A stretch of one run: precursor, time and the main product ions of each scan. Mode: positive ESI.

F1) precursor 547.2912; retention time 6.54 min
	71.0862 (52%)
	91.0546 (52%)
	93.0703 (65%)
	95.0496 (70%)
	105.0703 (56%)
	109.0652 (76%)
	123.0442 (56%)
	123.0806 (100%)
	135.0806 (57%)
	137.0597 (57%)
	175.0755 (55%)
	177.0546 (66%)
	191.1067 (83%)
	223.1119 (79%)
	227.1063 (55%)
	251.1068 (75%)
	269.1169 (65%)
	297.1121 (52%)

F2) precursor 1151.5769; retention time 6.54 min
	295.1525 (3%)
	309.1472 (3%)
	315.1199 (11%)
	331.1538 (10%)
	343.1516 (7%)
	353.1358 (37%)
	371.1465 (81%)
	372.1497 (5%)
	397.1261 (16%)
	415.1366 (13%)
	433.1488 (3%)
	525.2828 (74%)
	526.2858 (9%)
	541.2781 (14%)
	569.2724 (72%)
	570.2766 (7%)
	587.2829 (100%)
	588.2864 (9%)

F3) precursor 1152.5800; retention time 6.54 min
	315.1206 (15%)
	331.1539 (15%)
	343.1525 (6%)
	353.1360 (46%)
	354.1394 (11%)
	371.1467 (100%)
	372.1496 (24%)
	397.1260 (17%)
	398.1287 (4%)
	415.1361 (16%)
	525.2829 (75%)
	526.2861 (32%)
	541.2770 (15%)
	542.2781 (5%)
	569.2722 (66%)
	570.2758 (30%)
	587.2830 (93%)
	588.2862 (41%)

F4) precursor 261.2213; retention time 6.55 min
	67.0548 (48%)
	79.0547 (55%)
	81.0703 (73%)
	93.0703 (100%)
	95.0859 (60%)
	105.0701 (28%)
	107.0858 (82%)
	109.1013 (34%)
	121.1012 (92%)
	133.1011 (28%)
	135.1168 (74%)
	145.1010 (28%)
	147.1167 (26%)
	149.1325 (56%)
	161.1325 (25%)
	163.1480 (43%)
	243.2105 (50%)
	261.2212 (59%)

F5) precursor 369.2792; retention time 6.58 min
	69.0704 (78%)
	81.0703 (90%)
	93.0703 (46%)
	95.0858 (100%)
	105.0700 (40%)
	107.0858 (57%)
	109.1013 (80%)
	119.0855 (36%)
	121.1012 (54%)
	123.1168 (45%)
	133.1011 (39%)
	135.1166 (40%)
	147.1167 (55%)
	149.1323 (38%)
	161.1323 (41%)
	213.1636 (49%)
	323.2731 (73%)
	369.2788 (45%)

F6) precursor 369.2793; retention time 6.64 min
	69.0706 (55%)
	81.0703 (74%)
	93.0702 (39%)
	95.0859 (100%)
	105.0702 (38%)
	107.0860 (43%)
	109.1014 (80%)
	119.0854 (34%)
	121.1010 (39%)
	123.1169 (37%)
	133.1010 (34%)
	135.1169 (40%)
	147.1168 (54%)
	159.1171 (40%)
	161.1324 (31%)
	213.1637 (35%)
	323.2741 (54%)
	369.2805 (36%)

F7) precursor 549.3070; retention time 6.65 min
	57.0706 (53%)
	71.0862 (81%)
	81.0704 (61%)
	85.1017 (51%)
	95.0496 (52%)
	95.0861 (52%)
	97.0652 (51%)
	131.0491 (52%)
	133.0651 (65%)
	159.0804 (58%)
	175.0756 (93%)
	177.0549 (69%)
	191.0704 (59%)
	203.0703 (63%)
	225.1274 (76%)
	237.1271 (50%)
	253.1223 (100%)
	281.1177 (55%)

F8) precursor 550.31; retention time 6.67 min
	57.0706 (63%)
	71.0861 (100%)
	81.0703 (63%)
	85.1017 (66%)
	95.0859 (52%)
	131.0491 (46%)
	133.0649 (54%)
	147.0804 (49%)
	159.0804 (67%)
	175.0753 (88%)
	177.0545 (69%)
	191.0704 (55%)
	197.0959 (45%)
	203.0702 (53%)
	211.1114 (50%)
	225.1270 (79%)
	237.1267 (52%)
	253.1223 (84%)

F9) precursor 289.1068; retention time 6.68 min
	95.0498 (8%)
	97.0653 (12%)
	109.0652 (18%)
	119.0495 (15%)
	137.0598 (16%)
	147.0442 (100%)
	165.0549 (73%)
	169.0651 (7%)
	169.1013 (14%)
	173.0964 (7%)
	183.0804 (11%)
	187.1118 (7%)
	197.0962 (30%)
	201.0909 (13%)
	215.1068 (17%)
	225.0912 (19%)
	229.0863 (11%)
	243.1019 (15%)

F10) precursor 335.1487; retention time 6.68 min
	95.0497 (33%)
	97.0651 (28%)
	109.0652 (30%)
	135.0804 (35%)
	137.0599 (42%)
	163.0754 (85%)
	175.0755 (50%)
	181.0862 (100%)
	185.0965 (23%)
	197.1325 (23%)
	211.1116 (25%)
	225.1276 (45%)
	229.1225 (37%)
	243.1379 (37%)
	253.1226 (42%)
	257.1179 (30%)
	271.1332 (32%)
	335.1504 (42%)

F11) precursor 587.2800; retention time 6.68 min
	91.8928 (5%)
	140.9187 (5%)
	175.0119 (5%)
	198.2326 (5%)
	266.2203 (5%)
	296.3420 (5%)
	341.1366 (7%)
	342.1411 (8%)
	385.1269 (53%)
	386.1294 (100%)
	387.1326 (32%)
	543.6440 (6%)
	569.2744 (32%)

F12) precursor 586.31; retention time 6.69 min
	341.1354 (22%)
	342.1399 (8%)
	385.1258 (100%)
	386.1293 (41%)
	586.3074 (30%)

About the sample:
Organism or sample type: Euphorbiaceae
MS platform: Q-Exactive Plus
Preparation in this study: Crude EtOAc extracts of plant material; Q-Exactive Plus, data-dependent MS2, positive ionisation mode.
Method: Q-Exactive Plus, ddMS2, positive mode
Extract: ethyl acetate
Material: plant crude extract
Setting: New Caledonia
Study: New Caledonian Euphorbiaceae part1
